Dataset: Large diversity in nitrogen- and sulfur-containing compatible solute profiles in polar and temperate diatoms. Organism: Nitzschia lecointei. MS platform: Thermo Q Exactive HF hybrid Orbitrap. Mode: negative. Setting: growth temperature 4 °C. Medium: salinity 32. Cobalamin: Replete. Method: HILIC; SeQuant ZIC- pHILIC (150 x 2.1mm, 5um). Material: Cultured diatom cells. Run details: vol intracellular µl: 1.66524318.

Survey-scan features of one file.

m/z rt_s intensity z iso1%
61.987 5 5.5e7 - -
116.927 5 2.2e7 - -
80.964 5 1.6e7 - -
85.998 5 1.2e7 - -
68.013 5 8.2e6 - -
122.035 5 7.0e6 - -
145.051 5 6.8e6 - -
131.035 5 6.5e6 - -
82.029 5 4.0e6 - -
108.019 5 3.2e6 - -
86.024 5 3.1e6 - -
96.959 5 3.1e6 - -
98.024 5 2.7e6 - -
96.008 5 2.1e6 - -
72.992 5 1.6e6 - -
75.008 5 1.6e6 - -
88.987 5 1.2e6 - -
114.019 5 1.1e6 - -
115.003 5 1.0e6 - -
71.013 5 9.7e5 - -
99.925 5 9.6e5 - -
115.920 5 8.6e5 - -
87.008 5 8.5e5 - -
76.987 6 2.8e7 - -
210.059 6 1.1e7 1 12
69.008 6 2.6e6 - -
226.054 6 1.4e6 - -
63.961 6 1.4e6 - -
184.007 6 1.2e6 1 7
141.000 6 1.1e6 1 6
72.008 6 8.9e5 - -
88.039 8 8.9e6 - -
114.935 9 8.1e5 - -
106.040 10 2.2e7 1 5
60.008 10 4.2e6 - -
82.040 10 2.5e6 - -
132.056 10 1.8e6 - -
283.265 10 1.5e6 - -
255.233 10 1.5e6 - -
135.944 10 1.3e6 - -
145.051 10 1.3e6 - -
120.056 10 1.2e6 - -
133.051 10 1.1e6 - -
130.040 10 1.0e6 - -
121.051 10 9.7e5 - -
171.067 10 8.6e5 - -
163.062 10 7.9e5 - -
131.035 10 7.7e5 - -
147.067 10 7.5e5 - -
212.075 11 1.2e8 1 11
80.964 13 1.7e6 - -
132.056 17 9.6e5 - -
106.040 18 1.2e7 1 5
61.987 18 5.6e6 - -
83.024 18 2.3e6 - -
107.035 18 2.1e6 - -
109.040 18 1.8e6 - -
91.029 18 1.8e6 - -
65.013 18 1.8e6 - -
82.040 18 1.6e6 - -
60.983 18 1.2e6 - -
92.024 18 1.1e6 - -
145.051 18 7.6e5 - -
156.012 19 9.6e6 - -
61.001 21 1.1e6 - -
60.983 30 1.1e6 - -
61.987 33 5.4e6 - -
60.967 40 9.2e5 - -
61.001 44 1.1e6 - -
61.987 51 5.2e6 - -
61.000 52 1.1e6 - -
106.040 54 1.5e7 1 5
83.024 54 3.2e6 - -
107.035 54 2.5e6 - -
109.040 54 2.3e6 - -
82.040 54 2.2e6 - -
91.029 54 1.8e6 - -
132.056 54 1.4e6 - -
92.024 54 1.2e6 - -
68.013 54 8.5e5 - -
105.045 54 8.1e5 - -
82.029 54 7.9e5 - -
120.056 54 7.5e5 - -
60.983 58 1.2e6 - -
61.987 61 5.2e6 - -
132.056 61 8.1e5 - -
60.983 63 1.0e6 - -
106.040 64 5.5e6 1 5
60.967 70 9.2e5 - -
61.987 74 5.0e6 - -
106.040 77 6.7e6 - -
83.024 77 2.1e6 - -
109.040 77 1.3e6 - -
107.035 77 1.2e6 - -
82.040 77 1.0e6 - -
91.029 77 9.7e5 - -
65.013 77 7.6e5 - -
61.017 78 7.9e5 - -
60.983 79 1.2e6 - -
61.987 84 5.3e6 - -
61.000 87 1.0e6 - -
61.000 89 1.1e6 - -
60.967 91 8.0e5 - -
60.983 95 1.1e6 - -
412.967 97 1.2e6 - -
368.977 97 9.6e5 - -
477.305 97 8.1e5 1 31
61.001 98 1.2e6 - -
61.000 102 1.2e6 - -
60.983 102 1.1e6 - -
275.202 103 2.4e6 1 21
249.186 104 6.8e6 1 17
251.202 104 1.7e6 1 15
315.197 104 1.2e6 1 25
665.395 104 8.2e5 1 32
247.170 105 7.5e7 1 17
317.213 105 1.3e6 1 22
227.202 105 1.3e6 1 21
325.202 105 1.1e6 1 29
107.035 105 1.0e6 - -
162.982 105 9.8e5 - -
132.056 105 8.2e5 - -
333.208 106 3.4e6 1 19
199.170 107 1.1e7 1 12
575.254 108 1.6e7 1 27
261.150 108 8.5e5 1 16
337.239 110 3.4e6 1 23
551.254 110 1.8e6 1 27
349.202 110 1.1e6 1 19
527.254 111 3.9e6 1 25
171.138 111 2.4e6 - -
263.166 111 1.0e6 1 17
547.223 111 7.5e5 1 29
311.187 112 4.7e6 1 17
355.250 112 9.7e5 1 27
172.138 113 2.5e6 1 13
60.967 113 8.3e5 - -
157.123 114 5.9e6 1 9
61.001 115 1.2e6 - -
309.208 115 9.0e5 1 20
143.107 119 2.8e6 1 10
60.983 119 9.1e5 - -
61.987 120 5.2e6 - -
223.134 122 1.1e6 - -
106.040 122 7.9e6 1 5
83.024 122 2.8e6 - -
107.035 122 1.4e6 - -
109.040 122 1.2e6 - -
91.029 122 1.1e6 - -
82.040 122 1.1e6 - -
132.056 122 9.2e5 - -
65.013 122 8.3e5 - -
129.091 125 1.2e6 - -
60.980 125 8.3e5 - -
201.149 127 3.0e6 1 14
60.983 130 1.2e6 - -
60.967 130 8.2e5 - -
61.001 135 1.1e6 - -
115.075 136 1.9e6 - -
61.987 139 5.4e6 - -
60.992 142 6.2e8 - -
116.927 142 1.8e6 - -
61.987 143 5.4e6 - -
61.000 146 1.3e6 - -
60.967 146 7.9e5 - -
96.959 149 7.7e5 - -
132.056 149 8.6e5 - -
124.990 151 1.4e6 - -
101.060 155 1.6e6 - -
60.983 155 1.1e6 - -
116.927 156 1.5e6 - -
121.028 159 2.6e7 1 8
209.045 159 3.2e6 1 12
318.102 159 2.0e6 1 15
106.040 160 1.6e7 1 5
83.024 160 2.8e6 - -
107.035 160 2.3e6 - -
82.040 160 2.2e6 - -
109.040 160 2.2e6 - -
91.029 160 1.7e6 - -
65.013 160 1.7e6 - -
92.024 160 1.4e6 - -
132.056 160 1.2e6 - -
145.051 160 1.1e6 - -
120.056 160 9.0e5 - -
133.051 160 7.5e5 - -
91.021 161 6.0e6 - -
178.027 161 1.5e6 - -
60.967 161 8.4e5 - -
159.102 161 8.3e5 - -
129.055 161 8.3e5 - -
645.314 162 1.2e7 1 32
172.061 162 3.4e6 - -
357.062 162 1.2e6 - -
87.044 162 1.0e6 - -
60.983 162 1.0e6 - -
85.028 162 9.9e5 - -
122.024 163 7.6e5 - -
61.987 164 4.7e6 - -
60.983 166 1.1e6 - -
116.927 167 1.7e6 - -
61.001 167 9.3e5 - -
61.017 167 7.7e5 - -
116.927 171 1.7e6 - -
61.987 172 5.2e6 - -
166.054 172 1.5e6 - -
60.983 172 1.1e6 - -
61.001 176 1.2e6 - -
60.983 188 1.2e6 - -
110.975 188 7.6e5 - -
61.001 189 9.1e5 - -
106.040 197 6.1e6 - -
107.035 197 1.3e6 - -
132.056 197 8.4e5 - -
91.029 197 8.0e5 - -
82.953 199 9.8e5 - -
60.983 200 1.2e6 - -
106.040 202 8.3e6 - -
107.035 202 1.5e6 - -
132.056 202 9.7e5 - -
61.001 205 1.1e6 - -
60.983 212 1.1e6 - -
61.000 215 1.2e6 - -
61.002 217 9.8e5 - -
106.040 218 8.1e6 - -
109.040 218 1.1e6 - -
82.040 218 1.1e6 - -
107.035 218 1.1e6 - -
91.029 218 9.3e5 - -
65.013 218 7.8e5 - -
209.949 223 3.6e6 1 15
63.991 225 8.0e5 - -
61.987 226 9.7e7 - -
146.965 229 1.8e6 - -
60.983 229 1.1e6 - -
106.040 243 6.0e6 - -
107.035 243 1.2e6 - -
61.001 243 1.1e6 - -
61.996 243 9.3e5 - -
61.017 246 8.2e5 - -
179.087 249 2.7e6 1 8
60.967 249 1.0e6 - -
106.040 252 7.1e6 1 5
83.024 252 2.1e6 - -
107.035 252 1.2e6 - -
109.040 252 1.1e6 - -
91.029 252 1.1e6 - -
82.040 252 9.8e5 - -
65.013 252 8.8e5 - -
132.056 252 8.0e5 - -
60.983 254 1.2e6 - -
94.980 258 9.7e6 - -
60.983 259 7.7e5 - -
61.002 260 9.7e5 - -
106.040 261 7.0e6 - -
116.928 264 1.1e6 - -
107.035 264 9.5e5 - -
61.001 265 1.1e6 - -
60.983 267 1.1e6 - -
116.928 270 1.2e6 - -
60.983 270 1.0e6 - -
106.040 278 5.1e6 - -
107.035 278 9.8e5 - -
60.967 282 1.0e6 - -
61.000 284 1.2e6 - -
60.983 291 1.0e6 - -
61.987 294 5.1e6 - -
89.023 294 8.6e5 - -
106.040 296 6.8e6 1 5
60.983 296 1.1e6 - -
107.035 296 1.0e6 - -
109.040 296 9.5e5 - -
82.040 296 9.0e5 - -
65.013 296 7.6e5 - -
61.987 297 5.0e6 - -
61.000 301 1.2e6 - -
60.983 307 9.8e5 - -
106.040 309 4.5e6 - -
61.001 310 9.8e5 - -
106.040 317 1.1e7 1 5
83.024 317 2.3e6 - -
107.035 317 1.7e6 - -
109.040 317 1.6e6 - -
82.040 317 1.6e6 - -
91.029 317 1.4e6 - -
65.013 317 1.3e6 - -
92.024 317 9.0e5 - -
145.051 317 8.3e5 - -
132.056 317 7.6e5 - -
61.001 319 9.9e5 - -
107.035 322 1.4e6 - -
132.056 322 8.5e5 - -
134.046 324 3.9e6 1 7
164.071 324 2.9e6 - -
60.983 324 1.1e6 - -
126.997 324 8.6e5 - -
61.987 326 5.2e6 - -
139.032 326 1.6e6 1 9
60.983 330 1.2e6 - -
60.967 332 8.8e5 - -
61.017 333 8.3e5 - -
132.056 333 7.4e5 - -
106.040 337 6.6e6 - -
83.024 337 1.6e6 - -
65.013 337 1.5e6 - -
109.040 337 1.0e6 - -
82.040 337 9.4e5 - -
91.029 337 9.2e5 - -
107.035 340 1.2e6 - -
61.001 340 1.2e6 - -
60.983 346 1.1e6 - -
60.983 347 8.0e5 - -
61.987 349 5.2e6 - -
106.040 352 7.0e6 - -
106.040 358 1.3e7 - -
83.024 358 2.2e6 - -
107.035 358 2.1e6 - -
91.029 358 1.4e6 - -
132.056 358 1.3e6 - -
109.040 358 1.3e6 - -
82.040 358 9.5e5 - -
120.056 358 9.0e5 - -
92.024 358 8.8e5 - -
145.051 358 8.7e5 - -
128.034 359 2.6e6 - -
106.040 365 1.1e7 1 6
83.024 365 1.8e6 - -
65.013 365 1.7e6 - -
109.040 365 1.5e6 - -
107.035 365 1.3e6 - -
91.029 365 1.3e6 - -
82.040 365 1.2e6 - -
92.024 365 1.1e6 - -
132.056 365 7.7e5 - -
60.983 367 1.2e6 - -
142.916 369 1.6e6 - -
180.842 376 1.4e6 - -
61.001 378 1.1e6 - -
106.040 379 8.3e6 1 6
109.040 379 1.2e6 - -
82.040 379 8.0e5 - -
107.035 379 1.3e6 - -
132.056 379 8.9e5 - -
91.029 379 7.5e5 - -
80.916 381 3.9e7 - -
142.916 381 1.9e6 - -
178.844 381 1.5e6 - -
78.918 382 3.3e7 - -
140.918 383 1.9e6 - -
61.987 385 3.4e6 - -
106.040 386 7.1e6 - -
82.040 386 8.3e5 - -
128.034 392 1.3e6 - -
142.916 396 1.8e6 - -
60.983 396 1.1e6 - -
61.987 397 3.6e6 - -
61.000 399 1.2e6 - -
106.040 401 1.2e7 - -
107.035 401 2.3e6 - -
132.056 401 1.5e6 - -
91.029 401 1.1e6 - -
109.040 401 1.1e6 - -
120.056 401 9.6e5 - -
145.051 401 9.0e5 - -
60.983 402 1.1e6 - -
60.967 404 7.7e5 - -
107.035 407 1.1e6 - -
140.918 409 1.5e6 - -
62.996 412 7.2e6 - -
80.964 416 7.4e5 - -
61.995 418 9.7e6 - -
60.008 420 1.7e6 - -
303.682 420 8.9e5 - -
311.012 423 2.5e6 1 10
79.956 424 9.6e5 - -
60.983 426 1.2e6 - -
76.969 427 1.1e6 - -
61.987 429 3.5e6 - -
60.983 430 1.1e6 - -
60.967 434 8.7e5 - -
130.086 435 1.2e6 - -
106.040 438 6.5e6 - -
107.035 438 1.2e6 - -
109.040 438 1.1e6 - -
106.040 442 6.6e6 - -
107.035 442 1.2e6 - -
132.056 442 1.0e6 - -
60.983 442 9.7e5 - -
61.000 444 1.0e6 - -
128.034 447 1.9e6 - -
96.969 449 1.3e6 - -
61.001 449 9.0e5 - -
106.040 451 1.1e7 1 4
83.024 451 2.9e6 - -
109.040 451 1.4e6 - -
91.029 451 1.2e6 - -
82.040 451 1.2e6 - -
65.013 451 1.1e6 - -
92.024 451 8.8e5 - -
248.973 452 7.7e7 1 2
